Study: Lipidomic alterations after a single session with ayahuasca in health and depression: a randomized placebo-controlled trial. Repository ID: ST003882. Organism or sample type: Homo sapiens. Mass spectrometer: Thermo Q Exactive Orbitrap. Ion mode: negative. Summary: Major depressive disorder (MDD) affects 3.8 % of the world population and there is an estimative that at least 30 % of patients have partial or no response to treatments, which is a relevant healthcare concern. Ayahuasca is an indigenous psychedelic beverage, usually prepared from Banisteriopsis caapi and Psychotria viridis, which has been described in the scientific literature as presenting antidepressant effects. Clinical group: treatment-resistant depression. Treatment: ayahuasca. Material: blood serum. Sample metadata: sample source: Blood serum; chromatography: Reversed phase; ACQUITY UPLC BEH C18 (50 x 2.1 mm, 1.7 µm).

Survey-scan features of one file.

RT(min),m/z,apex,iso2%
10.39,767.2863,2.7e5,-
10.39,377.0037,2.2e5,-
10.39,301.0777,2.1e5,-
10.39,185.1184,2.1e5,-
10.40,471.2809,2.9e5,-
10.40,435.8611,2.7e5,-
10.40,287.0446,2.6e5,-
10.40,257.1031,2.4e5,-
10.42,535.3860,4.8e5,-
10.42,733.5663,3.6e5,-
10.42,686.5689,3.6e5,-
10.42,387.2026,2.9e5,-
10.42,276.9588,2.7e5,-
10.42,400.8710,2.4e5,-
10.42,209.9340,2.3e5,-
10.43,196.9943,4.5e5,-
10.43,616.2710,4.2e5,-
10.43,676.2924,4.1e5,-
10.43,328.8848,4.0e5,-
10.43,689.5579,3.7e5,-
10.43,442.9799,3.6e5,-
10.43,717.3368,3.4e5,-
10.43,572.8230,2.9e5,-
10.43,567.3778,2.8e5,-
10.43,487.2901,2.6e5,-
10.43,369.3009,2.6e5,-
10.43,661.6136,2.4e5,-
10.44,355.0107,3.9e5,-
10.44,695.6296,3.5e5,-
10.44,561.4522,3.5e5,-
10.44,550.8399,3.4e5,-
10.44,284.0303,3.3e5,-
10.44,657.3166,2.5e5,-
10.44,825.3078,2.3e5,-
10.45,396.8765,4.1e5,-
10.45,314.9156,3.9e5,-
10.45,376.8912,3.4e5,-
10.45,156.0013,3.1e5,-
10.45,534.8210,3.1e5,-
10.45,299.1498,3.0e5,-
10.45,597.2174,2.7e5,-
10.45,804.2628,2.6e5,-
10.45,529.2686,2.5e5,-
10.45,254.9066,2.5e5,-
10.45,216.9183,2.5e5,-
10.45,464.0158,2.4e5,-
10.45,276.9313,2.3e5,-
10.45,366.2701,1.8e5,-
10.46,256.9460,3.8e5,-
10.46,314.9805,3.3e5,-
10.46,389.1817,2.4e5,-
10.47,592.5752,4.9e5,-
10.47,473.3999,4.2e5,-
10.47,512.8557,2.5e5,-
10.49,594.2786,4.8e5,-
10.49,408.8700,4.0e5,-
10.49,203.0298,3.3e5,-
10.49,593.3179,3.2e5,-
10.49,415.2335,2.3e5,-
10.49,333.1555,2.3e5,-
10.49,201.0768,2.3e5,-
10.49,215.0102,1.8e5,-
10.50,141.0221,4.9e5,-
10.50,663.6294,4.4e5,-
10.50,766.2873,4.1e5,-
10.50,428.9153,4.0e5,-
10.50,312.8991,4.0e5,-
10.50,759.5661,3.6e5,-
10.50,375.2937,3.3e5,-
10.50,689.3088,3.2e5,-
10.50,418.9546,2.9e5,-
10.50,319.0336,2.4e5,-
10.50,135.0452,2.3e5,-
10.50,257.1395,2.3e5,-
10.51,598.3509,5.0e5,-
10.51,276.9430,4.7e5,-
10.51,765.3408,4.5e5,-
10.51,156.9441,4.1e5,-
10.51,639.2646,3.1e5,-
10.51,331.1763,2.9e5,-
10.51,925.6294,2.9e5,-
10.51,304.9642,2.6e5,-
10.51,421.2032,2.6e5,-
10.51,465.5757,2.1e5,-
10.52,749.3304,4.8e5,-
10.52,603.2515,4.1e5,-
10.52,661.5260,4.0e5,-
10.52,338.9136,3.9e5,-
10.52,445.2577,3.9e5,-
10.52,868.6076,3.7e5,-
10.52,563.2763,3.6e5,-
10.52,209.0043,3.6e5,-
10.52,354.9258,3.3e5,-
10.52,203.9908,3.3e5,-
10.52,216.0043,3.1e5,-
10.52,417.3224,2.8e5,-
10.52,140.9724,2.5e5,-
10.52,275.0263,2.4e5,-
10.52,389.2903,2.4e5,-
10.52,494.8282,2.2e5,-
10.52,632.8427,2.2e5,-
10.52,360.8790,2.1e5,-
10.52,537.0172,2.1e5,-
10.53,621.2077,4.8e5,-
10.53,762.5990,4.5e5,-
10.53,350.8501,4.2e5,-
10.53,375.8943,4.1e5,-
10.53,711.3426,3.9e5,-
10.53,224.0233,3.1e5,-
10.53,478.9854,3.0e5,-
10.53,407.2828,2.9e5,-
10.53,557.3011,2.8e5,-
10.53,150.0018,2.2e5,-
10.54,141.0111,5.0e5,-
10.54,674.3492,4.9e5,-
10.54,643.5546,4.5e5,-
10.54,412.9504,4.4e5,-
10.54,602.3107,3.4e5,-
10.54,592.9218,3.2e5,-
10.54,290.8835,3.0e5,-
10.54,373.0104,2.9e5,-
10.54,500.9163,2.9e5,-
10.54,435.8607,2.1e5,-
10.54,594.8592,1.9e5,-
10.56,494.8993,4.8e5,-
10.56,255.9489,4.2e5,-
10.56,681.2723,3.6e5,-
10.56,157.0869,3.2e5,-
10.56,328.9589,3.0e5,-
10.56,318.0369,2.9e5,-
10.56,314.8732,2.5e5,-
10.56,269.0131,2.2e5,-
10.56,360.0168,2.2e5,-
10.56,605.5882,1.8e5,-
10.57,509.3599,4.8e5,-
10.57,396.9826,4.0e5,-
10.57,618.3245,3.1e5,-
10.57,440.9494,3.0e5,-
10.57,401.9999,2.7e5,-
10.58,561.4525,5.0e5,-
10.58,693.3387,3.8e5,-
10.58,294.8884,3.8e5,-
10.58,485.3077,3.6e5,-
10.58,708.2911,3.0e5,-
10.58,401.2182,2.8e5,-
10.58,268.9016,2.7e5,-
10.58,141.0616,2.5e5,-
10.58,377.9667,2.3e5,-
10.58,413.2205,2.3e5,-
10.59,302.9991,4.2e5,-
10.59,621.4738,3.9e5,-
10.59,491.2456,3.6e5,-
10.59,556.8570,3.2e5,-
10.61,174.9924,3.1e5,-
10.61,407.2832,2.8e5,-
10.61,437.2758,2.5e5,-
10.61,378.9852,2.3e5,-
10.62,750.3042,3.8e5,-
10.62,300.0808,2.9e5,-
10.62,217.0881,2.6e5,-
10.62,476.9087,2.2e5,-
10.63,301.1657,5.0e5,-
10.63,459.3275,4.5e5,-
10.63,630.3421,3.9e5,-
10.63,545.4576,3.5e5,-
10.63,484.3128,3.0e5,-
10.63,280.9792,2.5e5,-
10.63,382.9151,2.2e5,-
10.64,724.2874,4.3e5,-
10.64,711.3042,4.3e5,-
10.64,510.9184,4.2e5,-
10.64,216.9889,2.6e5,-
10.64,657.3168,2.5e5,-
10.65,608.4539,3.6e5,-
10.65,357.1922,2.9e5,-
10.65,612.3668,2.9e5,-
10.65,178.9429,2.8e5,-
10.66,353.9295,3.8e5,-
10.66,769.3670,3.4e5,-
10.66,345.1555,2.9e5,-
10.66,373.0106,2.6e5,-
10.66,561.3259,2.2e5,-
10.67,670.5742,4.0e5,-
10.67,285.0263,3.9e5,-
10.67,290.8834,3.8e5,-
10.67,703.6603,3.8e5,-
10.67,469.0293,3.5e5,-
10.67,512.8556,3.4e5,-
10.67,572.8231,2.9e5,-
10.67,438.9672,2.8e5,-
10.67,204.0000,2.5e5,-
10.67,466.4712,2.4e5,-
10.67,202.9969,2.1e5,-
10.67,330.9470,2.1e5,-
10.69,291.0076,4.6e5,-
10.69,709.3446,3.1e5,-
10.69,229.1080,2.5e5,-
10.69,304.9640,2.3e5,-
10.70,418.9676,3.9e5,-
10.70,328.9591,2.6e5,-
